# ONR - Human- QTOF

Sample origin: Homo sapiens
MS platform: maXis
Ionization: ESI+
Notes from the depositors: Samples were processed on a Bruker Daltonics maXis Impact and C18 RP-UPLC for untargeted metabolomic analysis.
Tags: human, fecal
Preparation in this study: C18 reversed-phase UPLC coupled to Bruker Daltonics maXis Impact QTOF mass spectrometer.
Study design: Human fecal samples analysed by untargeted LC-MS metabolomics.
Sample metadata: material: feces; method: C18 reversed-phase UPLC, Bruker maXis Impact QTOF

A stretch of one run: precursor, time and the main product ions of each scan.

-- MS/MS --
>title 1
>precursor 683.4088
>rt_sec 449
peak, m/z (Th), I(rel)
1, 89.0577, 1
2, 125.0968, 1
3, 133.0872, 2
4, 171.1010, 1
5, 177.1141, 1
6, 189.1110, 2
7, 191.1065, 1
8, 227.1241, 2
9, 291.1873, 1
10, 680.3639, 2
11, 680.4096, 4
12, 680.4547, 2
13, 681.4167, 7
14, 683.4080, 100

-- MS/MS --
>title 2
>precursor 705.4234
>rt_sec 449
peak, m/z (Th), I(rel)
1, 125.0962, 4
2, 133.0860, 2
3, 155.1053, 2
4, 171.1016, 2
5, 179.0716, 2
6, 191.1043, 2
7, 227.1245, 3
8, 228.1356, 1
9, 495.2570, 1
10, 589.3259, 1
11, 639.3837, 1
12, 702.4031, 2
13, 703.4042, 7
14, 705.4204, 100

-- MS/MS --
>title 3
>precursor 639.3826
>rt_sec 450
peak, m/z (Th), I(rel)
1, 107.0815, 1
2, 125.0942, 1
3, 147.0769, 1
4, 177.1117, 1
5, 223.0923, 1
6, 227.1296, 1
7, 247.2022, 1
8, 267.1183, 1
9, 595.3569, 1
10, 596.8408, 1
11, 636.3662, 2
12, 636.8710, 1
13, 637.3591, 4
14, 639.3808, 100

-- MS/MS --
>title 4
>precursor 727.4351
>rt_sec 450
peak, m/z (Th), I(rel)
1, 163.1132, 3
2, 171.1011, 4
3, 173.0946, 4
4, 189.1205, 3
5, 213.1157, 4
6, 221.1121, 3
7, 227.1272, 12
8, 245.1348, 7
9, 397.2246, 4
10, 415.2361, 4
11, 537.3126, 4
12, 724.4635, 7
13, 725.4384, 23
14, 727.4363, 100

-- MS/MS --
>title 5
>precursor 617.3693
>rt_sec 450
peak, m/z (Th), I(rel)
1, 289.9439, 6
2, 331.9521, 7
3, 351.9602, 8
4, 393.9732, 11
5, 413.9795, 12
6, 415.9729, 7
7, 455.9886, 10
8, 457.9871, 5
9, 475.9957, 14
10, 477.9883, 24
11, 540.0059, 60
12, 558.0161, 21
13, 615.3552, 5
14, 617.3683, 100

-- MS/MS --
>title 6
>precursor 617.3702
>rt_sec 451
peak, m/z (Th), I(rel)
1, 331.9551, 11
2, 333.9511, 4
3, 351.9610, 4
4, 393.9696, 15
5, 413.9777, 11
6, 415.9739, 8
7, 455.9864, 15
8, 457.9821, 5
9, 475.9956, 15
10, 477.9894, 32
11, 478.9813, 4
12, 540.0057, 76
13, 558.0142, 27
14, 617.3698, 100

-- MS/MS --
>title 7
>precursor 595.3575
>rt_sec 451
peak, m/z (Th), I(rel)
1, 93.0701, 2
2, 121.0621, 2
3, 123.0403, 2
4, 133.0850, 2
5, 147.0869, 1
6, 163.1102, 2
7, 227.1239, 2
8, 405.2157, 2
9, 592.3502, 6
10, 592.8570, 2
11, 593.3588, 10
12, 595.3560, 100

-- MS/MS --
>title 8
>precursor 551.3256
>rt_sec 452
peak, m/z (Th), I(rel)
1, 171.1022, 5
2, 193.1260, 7
3, 211.0944, 8
4, 227.1245, 3
5, 227.2009, 3
6, 247.2038, 3
7, 291.1966, 3
8, 343.2403, 5
9, 365.2329, 10
10, 393.2265, 6
11, 548.3266, 7
12, 548.3659, 10
13, 549.3320, 14
14, 551.3289, 100

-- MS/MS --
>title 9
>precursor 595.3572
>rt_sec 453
peak, m/z (Th), I(rel)
1, 121.1000, 3
2, 123.0804, 3
3, 125.0952, 3
4, 133.0924, 3
5, 207.0979, 3
6, 227.0603, 4
7, 227.1273, 5
8, 245.0696, 3
9, 427.1945, 5
10, 537.3008, 3
11, 577.3822, 3
12, 592.3530, 6
13, 593.3613, 14
14, 595.3553, 100

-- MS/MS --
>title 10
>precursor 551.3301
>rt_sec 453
peak, m/z (Th), I(rel)
1, 93.0699, 4
2, 139.0744, 4
3, 171.0994, 4
4, 211.0919, 7
5, 227.1271, 10
6, 263.2005, 3
7, 343.2495, 8
8, 365.2292, 14
9, 393.2286, 6
10, 409.2134, 9
11, 548.3102, 6
12, 548.3626, 14
13, 549.3416, 22
14, 551.3286, 100

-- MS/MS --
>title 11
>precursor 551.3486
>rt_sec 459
peak, m/z (Th), I(rel)
1, 135.1183, 5
2, 221.1142, 7
3, 251.1233, 9
4, 253.0715, 4
5, 267.1193, 5
6, 339.2470, 6
7, 349.1985, 5
8, 381.2161, 5
9, 519.8401, 4
10, 548.3651, 17
11, 549.3423, 34
12, 551.3540, 100

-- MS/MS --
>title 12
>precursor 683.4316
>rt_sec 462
peak, m/z (Th), I(rel)
1, 123.0796, 5
2, 125.0956, 7
3, 163.1096, 6
4, 171.1051, 5
5, 189.1136, 7
6, 197.0775, 5
7, 227.1250, 8
8, 493.3172, 4
9, 663.4276, 4
10, 680.3578, 5
11, 680.4225, 13
12, 681.4276, 100
13, 683.4317, 44

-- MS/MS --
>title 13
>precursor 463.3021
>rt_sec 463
peak, m/z (Th), I(rel)
1, 301.0901, 4
2, 310.1496, 4
3, 321.2104, 4
4, 345.2407, 12
5, 461.2964, 29
6, 463.3041, 100

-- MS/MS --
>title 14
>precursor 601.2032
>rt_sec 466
peak, m/z (Th), I(rel)
1, 149.1310, 7
2, 171.1359, 4
3, 181.1571, 5
4, 191.1800, 4
5, 233.0779, 19
6, 247.2425, 7
7, 265.2521, 15
8, 283.2630, 20
9, 381.0966, 25
10, 382.0981, 6
11, 479.1643, 8
12, 480.1735, 4
13, 599.3581, 6
14, 601.2031, 100

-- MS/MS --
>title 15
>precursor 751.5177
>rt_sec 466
peak, m/z (Th), I(rel)
1, 135.1151, 2
2, 175.1093, 2
3, 175.1474, 2
4, 227.1254, 3
5, 307.1863, 2
6, 339.2260, 2
7, 345.2367, 2
8, 386.2249, 2
9, 467.2966, 2
10, 563.3436, 2
11, 718.3842, 2
12, 748.4567, 5
13, 749.4390, 12
14, 751.5172, 100

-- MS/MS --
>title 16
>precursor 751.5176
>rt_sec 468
peak, m/z (Th), I(rel)
1, 151.0748, 2
2, 245.0686, 2
3, 365.2019, 2
4, 371.2411, 2
5, 393.2177, 2
6, 437.2157, 2
7, 565.3657, 2
8, 635.3660, 2
9, 748.4373, 5
10, 749.4362, 12
11, 751.5174, 100

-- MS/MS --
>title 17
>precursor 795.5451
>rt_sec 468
peak, m/z (Th), I(rel)
1, 109.0978, 2
2, 171.0990, 2
3, 179.0680, 2
4, 227.1262, 3
5, 293.2104, 3
6, 397.2225, 2
7, 415.2805, 2
8, 665.3553, 2
9, 792.4708, 3
10, 793.4435, 9
11, 795.5416, 100

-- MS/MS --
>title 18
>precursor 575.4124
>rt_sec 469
peak, m/z (Th), I(rel)
1, 127.1112, 1
2, 149.0571, 2
3, 189.1108, 1
4, 227.1260, 1
5, 235.1401, 1
6, 241.1415, 2
7, 244.1473, 1
8, 515.2927, 1
9, 573.2988, 2
10, 573.3491, 5
11, 573.4080, 2
12, 575.4127, 100

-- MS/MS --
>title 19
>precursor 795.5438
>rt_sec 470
peak, m/z (Th), I(rel)
1, 227.1288, 4
2, 431.2455, 2
3, 593.3218, 2
4, 761.4360, 2
5, 792.4590, 4
6, 793.4626, 12
7, 795.5427, 100

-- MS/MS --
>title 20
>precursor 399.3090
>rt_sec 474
peak, m/z (Th), I(rel)
1, 95.0876, 3
2, 109.1019, 2
3, 311.2954, 11
4, 312.2969, 2
5, 343.2184, 7
6, 399.3076, 100

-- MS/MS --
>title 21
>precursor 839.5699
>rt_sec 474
peak, m/z (Th), I(rel)
1, 153.0881, 4
2, 227.1306, 5
3, 449.2559, 2
4, 836.5054, 3
5, 837.4509, 5
6, 837.5043, 5
7, 839.5701, 100

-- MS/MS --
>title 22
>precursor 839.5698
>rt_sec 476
peak, m/z (Th), I(rel)
1, 213.1104, 4
2, 227.1278, 6
3, 231.1196, 4
4, 343.2261, 8
5, 489.3162, 5
6, 836.4788, 4
7, 837.4453, 11
8, 837.4938, 17
9, 839.5717, 100

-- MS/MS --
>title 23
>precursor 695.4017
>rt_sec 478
peak, m/z (Th), I(rel)
1, 125.0959, 5
2, 155.1066, 7
3, 163.1115, 4
4, 189.1109, 4
5, 211.0943, 9
6, 227.1273, 7
7, 281.1698, 8
8, 437.2183, 8
9, 507.2943, 15
10, 508.2959, 5
11, 692.3398, 4
12, 692.4092, 8
13, 693.4241, 20
14, 695.3988, 100

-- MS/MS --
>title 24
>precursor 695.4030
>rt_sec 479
peak, m/z (Th), I(rel)
1, 195.1031, 4
2, 227.1261, 11
3, 281.1701, 6
4, 291.1952, 6
5, 307.2003, 4
6, 311.2887, 3
7, 437.2136, 6
8, 505.3127, 5
9, 507.2900, 9
10, 508.2920, 6
11, 677.4240, 4
12, 692.3967, 10
13, 693.4247, 19
14, 695.4008, 100

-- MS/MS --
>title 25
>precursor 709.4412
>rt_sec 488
peak, m/z (Th), I(rel)
1, 109.0997, 7
2, 153.0918, 8
3, 225.1071, 6
4, 227.1268, 19
5, 317.2110, 6
6, 405.2255, 6
7, 437.2141, 11
8, 519.3134, 6
9, 521.3422, 8
10, 563.3499, 6
11, 706.4203, 23
12, 707.4268, 48
13, 707.4889, 100
14, 709.4484, 77

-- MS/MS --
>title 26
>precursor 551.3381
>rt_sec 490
peak, m/z (Th), I(rel)
1, 107.0849, 6
2, 109.1067, 6
3, 142.9379, 6
4, 193.0854, 7
5, 293.1371, 8
6, 349.2014, 10
7, 548.3689, 27
8, 549.3358, 24
9, 549.3727, 35
10, 551.3362, 100

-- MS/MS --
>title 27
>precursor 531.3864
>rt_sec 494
peak, m/z (Th), I(rel)
1, 147.1192, 3
2, 163.0726, 6
3, 191.1796, 6
4, 200.9506, 6
5, 261.1453, 5
6, 315.2206, 3
7, 415.2496, 4
8, 528.3312, 4
9, 529.3456, 18
10, 531.3843, 100

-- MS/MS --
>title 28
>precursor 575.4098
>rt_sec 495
peak, m/z (Th), I(rel)
1, 179.1053, 3
2, 397.3495, 7
3, 403.2400, 3
4, 419.2401, 3
5, 531.2645, 6
6, 532.2603, 3
7, 573.3425, 13
8, 575.4101, 100

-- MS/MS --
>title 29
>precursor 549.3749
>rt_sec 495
peak, m/z (Th), I(rel)
1, 97.1015, 5
2, 233.1490, 4
3, 375.1745, 5
4, 509.2789, 17
5, 510.2805, 6
6, 546.3464, 10
7, 546.4964, 4
8, 547.3605, 79
9, 549.3754, 100

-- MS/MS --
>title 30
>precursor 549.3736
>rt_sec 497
peak, m/z (Th), I(rel)
1, 128.9522, 4
2, 135.0836, 3
3, 209.0713, 3
4, 375.1718, 6
5, 431.2257, 5
6, 509.2824, 18
7, 510.2827, 7
8, 546.3495, 8
9, 546.4042, 11
10, 546.4846, 3
11, 547.3607, 60
12, 549.3751, 100

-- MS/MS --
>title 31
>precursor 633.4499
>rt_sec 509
peak, m/z (Th), I(rel)
1, 149.0957, 9
2, 205.1232, 6
3, 283.2638, 8
4, 333.1678, 12
5, 399.1975, 6
6, 631.4063, 40
7, 633.4528, 100

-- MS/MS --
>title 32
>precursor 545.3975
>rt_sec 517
peak, m/z (Th), I(rel)
1, 137.0923, 4
2, 153.0544, 4
3, 494.0098, 3
4, 543.3261, 6
5, 543.3835, 5
6, 545.4017, 100

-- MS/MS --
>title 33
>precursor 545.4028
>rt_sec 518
peak, m/z (Th), I(rel)
1, 121.0998, 5
2, 158.9605, 4
3, 181.0811, 4
4, 447.5163, 4
5, 543.3534, 7
6, 543.3878, 10
7, 545.4041, 100

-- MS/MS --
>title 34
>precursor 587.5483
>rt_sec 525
peak, m/z (Th), I(rel)
1, 217.1934, 6
2, 257.0694, 6
3, 317.1698, 20
4, 397.3146, 7
5, 558.0093, 10
6, 585.3384, 7
7, 585.3881, 11
8, 587.5466, 100

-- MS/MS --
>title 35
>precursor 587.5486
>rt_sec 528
peak, m/z (Th), I(rel)
1, 317.1743, 5
2, 318.1737, 5
3, 558.0185, 10
4, 585.3837, 6
5, 587.5485, 100

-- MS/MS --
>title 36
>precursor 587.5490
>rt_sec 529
peak, m/z (Th), I(rel)
1, 213.1113, 5
2, 311.2935, 9
3, 312.2990, 5
4, 317.1678, 7
5, 397.3120, 17
6, 558.0189, 10
7, 585.3401, 10
8, 585.3771, 10
9, 585.4946, 5
10, 587.5500, 100

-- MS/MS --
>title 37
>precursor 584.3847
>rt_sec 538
peak, m/z (Th), I(rel)
1, 359.2155, 9
2, 558.0153, 9
3, 581.3651, 13
4, 581.4218, 11
5, 584.3826, 100

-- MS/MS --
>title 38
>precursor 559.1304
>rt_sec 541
peak, m/z (Th), I(rel)
1, 128.9534, 5
2, 167.1019, 5
3, 223.0636, 5
4, 261.1482, 6
5, 557.3391, 4
6, 559.1331, 100

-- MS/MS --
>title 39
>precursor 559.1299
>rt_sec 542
peak, m/z (Th), I(rel)
1, 216.9275, 5
2, 225.0445, 7
3, 285.0096, 9
4, 503.3459, 6
5, 539.3964, 6
6, 557.3829, 5
7, 559.1310, 100

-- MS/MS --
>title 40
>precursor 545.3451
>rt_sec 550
peak, m/z (Th), I(rel)
1, 181.0831, 20
2, 307.1098, 23
3, 543.3602, 25
4, 545.3404, 100

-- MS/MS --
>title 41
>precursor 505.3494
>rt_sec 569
peak, m/z (Th), I(rel)
1, 184.8895, 13
2, 387.2461, 6
3, 503.2658, 4
4, 503.3556, 7
5, 505.3507, 100

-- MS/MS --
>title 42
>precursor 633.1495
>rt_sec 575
peak, m/z (Th), I(rel)
1, 223.0618, 3
2, 225.0610, 3
3, 283.0508, 2
4, 287.0038, 2
5, 300.0629, 2
6, 355.0681, 6
7, 356.0761, 3
8, 357.0715, 4
9, 373.1039, 3
10, 431.0927, 2
11, 631.3185, 2
12, 631.3992, 2
13, 631.4617, 4
14, 633.1503, 100

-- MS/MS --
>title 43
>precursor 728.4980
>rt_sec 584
peak, m/z (Th), I(rel)
1, 137.0588, 6
2, 184.8896, 8
3, 216.9200, 5
4, 639.4540, 5
5, 685.4354, 6
6, 725.4564, 4
7, 728.4969, 100

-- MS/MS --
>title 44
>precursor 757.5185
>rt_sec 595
peak, m/z (Th), I(rel)
1, 123.0422, 4
2, 267.1185, 4
3, 284.8127, 7
4, 757.5166, 100

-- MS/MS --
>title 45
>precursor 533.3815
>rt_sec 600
peak, m/z (Th), I(rel)
1, 107.9656, 4
2, 123.0428, 5
3, 184.8872, 10
4, 237.1100, 4
5, 282.2802, 11
6, 336.8015, 4
7, 531.3969, 13
8, 533.3798, 100

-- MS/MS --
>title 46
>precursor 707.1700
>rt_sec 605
peak, m/z (Th), I(rel)
1, 216.9206, 3
2, 223.0650, 2
3, 224.0628, 3
4, 225.0617, 2
5, 284.8112, 4
6, 355.0656, 3
7, 356.0692, 3
8, 357.0654, 6
9, 361.0217, 2
10, 373.1001, 3
11, 432.0896, 2
12, 704.4728, 3
13, 705.4942, 9
14, 707.1683, 100

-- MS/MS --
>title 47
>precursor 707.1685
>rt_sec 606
peak, m/z (Th), I(rel)
1, 184.8864, 1
2, 206.8886, 1
3, 223.0672, 2
4, 225.0589, 2
5, 299.0584, 2
6, 343.0127, 2
7, 355.0713, 2
8, 356.0634, 2
9, 357.0679, 4
10, 358.0669, 1
11, 361.0322, 2
12, 705.5054, 2
13, 705.5496, 2
14, 707.1685, 100

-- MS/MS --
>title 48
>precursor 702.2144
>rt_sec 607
peak, m/z (Th), I(rel)
1, 167.0542, 18
2, 184.8890, 17
3, 223.0630, 57
4, 225.0474, 25
5, 281.0484, 17
6, 285.0085, 27
7, 299.0641, 58
8, 341.0188, 21
9, 355.0703, 100
10, 356.0704, 56
11, 357.0664, 27
12, 359.0289, 38
13, 371.1017, 22
14, 429.0851, 19

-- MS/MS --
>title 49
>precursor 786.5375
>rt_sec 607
peak, m/z (Th), I(rel)
1, 197.0743, 4
2, 245.1558, 3
3, 284.8161, 7
4, 311.1456, 5
5, 344.7694, 4
6, 783.5727, 4
7, 786.5392, 100

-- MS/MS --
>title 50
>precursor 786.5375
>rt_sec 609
peak, m/z (Th), I(rel)
1, 123.0385, 3
2, 184.8881, 5
3, 197.0792, 3
4, 283.1133, 3
5, 284.8135, 7
6, 342.7737, 4
7, 344.7708, 4
8, 400.7371, 3
9, 786.5395, 100

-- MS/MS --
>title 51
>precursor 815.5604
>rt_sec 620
peak, m/z (Th), I(rel)
1, 184.8861, 4
2, 216.9289, 3
3, 815.5584, 100

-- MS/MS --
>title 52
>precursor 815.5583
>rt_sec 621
peak, m/z (Th), I(rel)
1, 282.8169, 4
2, 342.7691, 3
3, 815.5608, 100

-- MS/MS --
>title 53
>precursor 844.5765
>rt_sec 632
peak, m/z (Th), I(rel)
1, 190.9032, 8
2, 284.8158, 6
3, 337.1598, 5
4, 342.7690, 8
5, 844.5810, 100

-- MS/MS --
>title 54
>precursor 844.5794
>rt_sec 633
peak, m/z (Th), I(rel)
1, 123.0438, 5
2, 284.8108, 6
3, 844.5801, 100

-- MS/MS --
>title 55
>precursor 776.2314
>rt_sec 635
peak, m/z (Th), I(rel)
1, 223.0626, 27
2, 281.0505, 15
3, 285.0091, 13
4, 299.0625, 47
5, 300.0603, 15
6, 341.0193, 19
7, 355.0686, 100
8, 356.0710, 22
9, 357.0672, 15
10, 359.0274, 36
11, 371.1009, 36
12, 372.1012, 13
13, 429.0881, 28
14, 445.1173, 11

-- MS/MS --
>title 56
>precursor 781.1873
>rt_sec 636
peak, m/z (Th), I(rel)
1, 223.0643, 3
2, 266.9963, 2
3, 299.0594, 2
4, 300.0597, 3
5, 341.0186, 3
6, 355.0685, 5
7, 356.0729, 6
8, 357.0706, 6
9, 359.0229, 3
10, 361.0274, 4
11, 371.0963, 4
12, 372.0993, 3
13, 373.0921, 4
14, 781.1868, 100

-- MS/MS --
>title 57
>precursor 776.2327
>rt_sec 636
peak, m/z (Th), I(rel)
1, 73.0472, 15
2, 223.0633, 42
3, 225.0400, 15
4, 281.0525, 23
5, 285.0107, 32
6, 299.0632, 48
7, 355.0688, 100
8, 356.0705, 35
9, 357.0710, 31
10, 359.0290, 53
11, 371.1010, 45
12, 429.0882, 32
13, 430.0865, 15
14, 431.0827, 19

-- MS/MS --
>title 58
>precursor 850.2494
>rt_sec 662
peak, m/z (Th), I(rel)
1, 223.0643, 20
2, 281.0512, 12
3, 285.0108, 16
4, 299.0618, 26
5, 341.0182, 14
6, 355.0686, 100
7, 356.0684, 47
8, 357.0664, 23
9, 359.0296, 28
10, 361.0238, 13
11, 371.1010, 39
12, 372.1000, 12
13, 429.0895, 26
14, 445.1207, 13

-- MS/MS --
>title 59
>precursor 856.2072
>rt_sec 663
peak, m/z (Th), I(rel)
1, 223.0602, 9
2, 299.0710, 8
3, 300.0668, 9
4, 341.0142, 8
5, 355.0700, 20
6, 356.0702, 20
7, 357.0677, 27
8, 359.0303, 15
9, 360.0276, 10
10, 361.0203, 12
11, 371.0999, 10
12, 373.1086, 9
13, 431.0847, 9
14, 856.2083, 100

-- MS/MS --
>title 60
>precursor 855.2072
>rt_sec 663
peak, m/z (Th), I(rel)
1, 223.0615, 6
2, 225.0587, 6
3, 285.0131, 10
4, 299.0662, 10
5, 300.0680, 6
6, 355.0694, 42
7, 356.0703, 26
8, 357.0680, 26
9, 358.0689, 12
10, 359.0285, 19
11, 371.1031, 14
12, 372.0949, 7
13, 431.0919, 8
14, 855.2043, 100

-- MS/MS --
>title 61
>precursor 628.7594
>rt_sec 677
peak, m/z (Th), I(rel)
1, 107.9706, 4
2, 123.0405, 6
3, 181.0818, 4
4, 197.0805, 5
5, 237.1059, 5
6, 253.1019, 3
7, 293.0970, 3
8, 309.1393, 4
9, 355.0687, 4
10, 356.0742, 4
11, 385.1833, 4
12, 513.2538, 3
13, 625.3054, 3
14, 628.7605, 100

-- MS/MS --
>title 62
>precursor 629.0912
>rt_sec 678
peak, m/z (Th), I(rel)
1, 123.0404, 3
2, 132.9870, 2
3, 137.0576, 3
4, 181.0876, 2
5, 195.0997, 2
6, 271.1194, 3
7, 307.1479, 2
8, 329.1606, 2
9, 355.0693, 4
10, 627.3127, 3
11, 629.0928, 100

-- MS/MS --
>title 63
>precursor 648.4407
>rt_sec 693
peak, m/z (Th), I(rel)
1, 80.9484, 3
2, 107.9702, 3
3, 123.0406, 3
4, 175.0347, 3
5, 179.0648, 3
6, 195.1013, 3
7, 211.0977, 4
8, 216.9198, 3
9, 221.1176, 3
10, 309.1322, 4
11, 345.1555, 3
12, 369.1931, 3
13, 645.4921, 3
14, 648.4395, 100

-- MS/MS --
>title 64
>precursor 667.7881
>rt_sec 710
peak, m/z (Th), I(rel)
1, 123.0407, 5
2, 181.0826, 3
3, 197.0789, 4
4, 223.0926, 2
5, 237.1217, 2
6, 267.1244, 3
7, 295.1489, 2
8, 311.2953, 3
9, 365.1986, 2
10, 416.1624, 2
11, 665.3289, 2
12, 665.4534, 3
13, 665.5656, 2
14, 667.7864, 100

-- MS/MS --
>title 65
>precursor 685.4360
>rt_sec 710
peak, m/z (Th), I(rel)
1, 184.8905, 7
2, 197.0779, 6
3, 209.0785, 5
4, 216.9221, 5
5, 223.0957, 6
6, 226.9475, 5
7, 293.1299, 5
8, 337.1553, 5
9, 667.7894, 9
10, 683.4332, 11
11, 683.5441, 6
12, 683.6314, 5
13, 685.4348, 100

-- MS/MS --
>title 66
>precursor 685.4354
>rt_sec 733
peak, m/z (Th), I(rel)
1, 123.0438, 2
2, 158.9620, 2
3, 197.0759, 3
4, 211.0927, 2
5, 216.9274, 3
6, 226.9536, 5
7, 251.1244, 2
8, 255.1188, 2
9, 277.1436, 2
10, 311.1446, 3
11, 313.0221, 2
12, 683.3260, 2
13, 683.4249, 3
14, 685.4355, 100

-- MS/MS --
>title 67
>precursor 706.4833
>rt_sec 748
peak, m/z (Th), I(rel)
1, 158.9633, 4
2, 163.0712, 4
3, 209.0788, 4
4, 216.9221, 3
5, 226.9509, 7
6, 237.1100, 3
7, 371.1590, 3
8, 645.3464, 3
9, 706.4832, 100

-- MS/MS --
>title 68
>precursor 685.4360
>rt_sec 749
peak, m/z (Th), I(rel)
1, 90.9770, 6
2, 107.9654, 4
3, 123.0421, 5
4, 158.9615, 4
5, 175.0335, 6
6, 181.0876, 3
7, 226.9515, 6
8, 267.1204, 3
9, 295.1463, 4
10, 309.1247, 3
11, 682.5947, 3
12, 683.3622, 4
13, 683.4337, 10
14, 685.4366, 100

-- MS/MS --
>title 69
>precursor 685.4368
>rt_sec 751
peak, m/z (Th), I(rel)
1, 123.0426, 8
2, 132.9845, 4
3, 163.0001, 3
4, 173.0212, 3
5, 181.0799, 4
6, 209.0767, 4
7, 211.0947, 4
8, 226.9501, 12
9, 237.1091, 8
10, 243.9422, 3
11, 385.1806, 3
12, 683.4399, 4
13, 683.6227, 4
14, 685.4362, 100

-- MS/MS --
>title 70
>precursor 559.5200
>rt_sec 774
peak, m/z (Th), I(rel)
1, 90.9767, 12
2, 123.0419, 17
3, 137.0563, 7
4, 158.9656, 15
5, 175.0326, 5
6, 197.0789, 5
7, 223.0981, 6
8, 226.9493, 8
9, 237.1085, 6
10, 239.1228, 7
11, 267.1217, 5
12, 311.1482, 7
13, 557.3708, 6
14, 559.5178, 100

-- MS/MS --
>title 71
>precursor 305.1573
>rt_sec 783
peak, m/z (Th), I(rel)
1, 91.0555, 9
2, 167.9985, 5
3, 303.1423, 14
4, 305.1581, 100

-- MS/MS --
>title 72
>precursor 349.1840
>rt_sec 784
peak, m/z (Th), I(rel)
1, 80.9480, 5
2, 213.0082, 5
3, 235.0885, 4
4, 280.1267, 4
5, 291.1582, 4
6, 293.1297, 4
7, 347.1715, 23
8, 349.1824, 100

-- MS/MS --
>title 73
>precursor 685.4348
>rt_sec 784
peak, m/z (Th), I(rel)
1, 123.0428, 8
2, 181.0844, 7
3, 193.0787, 6
4, 216.9331, 5
5, 217.1041, 6
6, 243.9425, 6
7, 255.1191, 7
8, 325.1668, 9
9, 351.1789, 6
10, 371.1350, 6
11, 683.3304, 6
12, 683.4411, 23
13, 685.4381, 100

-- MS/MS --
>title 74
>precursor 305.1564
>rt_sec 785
peak, m/z (Th), I(rel)
1, 80.9476, 5
2, 91.0520, 5
3, 167.9934, 4
4, 212.2380, 3
5, 303.1404, 16
6, 305.1562, 100
